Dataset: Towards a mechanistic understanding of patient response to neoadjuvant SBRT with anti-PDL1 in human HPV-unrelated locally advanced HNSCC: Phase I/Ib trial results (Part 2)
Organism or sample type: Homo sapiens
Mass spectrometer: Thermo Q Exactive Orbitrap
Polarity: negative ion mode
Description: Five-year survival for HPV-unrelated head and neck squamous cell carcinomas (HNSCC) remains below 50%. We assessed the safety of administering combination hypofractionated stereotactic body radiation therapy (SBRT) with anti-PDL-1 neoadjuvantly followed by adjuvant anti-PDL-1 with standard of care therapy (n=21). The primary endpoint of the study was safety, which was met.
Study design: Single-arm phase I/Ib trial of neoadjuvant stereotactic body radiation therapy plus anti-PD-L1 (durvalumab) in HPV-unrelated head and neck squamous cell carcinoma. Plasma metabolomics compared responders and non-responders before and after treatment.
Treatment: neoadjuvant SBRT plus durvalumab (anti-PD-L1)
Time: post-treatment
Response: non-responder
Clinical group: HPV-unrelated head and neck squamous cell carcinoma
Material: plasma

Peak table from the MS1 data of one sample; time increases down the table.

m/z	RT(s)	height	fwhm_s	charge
152.977	246	8.4e4	9	-
176.983	246	7.3e4	15	-
218.949	246	4.1e4	8	-
272.958	246	1.2e4	3	-
145.097	246	9.8e3	13	-
155.107	246	7.5e3	6	-
198.965	247	1.6e4	10	-
182.988	247	9.5e3	5	-
369.983	247	9.4e3	7	-
165.066	247	9.2e3	13	-
176.046	247	1.8e4	21	-
156.954	247	1.7e4	12	-
139.061	247	1.2e4	16	-
166.956	247	9.9e3	6	-
147.019	247	8.9e3	6	-
180.077	248	1.7e4	16	-
214.073	248	1.7e4	12	-
192.077	248	1.5e4	14	-
244.084	248	9.3e3	4	-
134.972	248	1.3e5	16	-
163.061	248	1.1e5	14	1
175.062	248	7.0e4	16	-
149.046	248	6.2e4	16	-
127.050	248	6.1e4	19	-
135.055	248	4.9e4	22	-
151.050	248	3.7e4	25	-
187.062	248	3.6e4	14	-
179.056	248	3.2e4	19	-
137.045	248	2.8e4	17	-
128.958	248	2.8e4	9	-
151.061	248	2.6e4	16	-
174.066	248	1.9e4	17	-
147.055	248	1.9e4	22	-
121.059	248	1.8e4	21	-
160.062	248	1.7e4	11	-
150.961	248	1.5e4	9	-
163.967	248	1.3e4	13	-
152.082	248	1.3e4	23	-
117.019	248	1.3e4	7	-
157.011	248	1.2e4	19	-
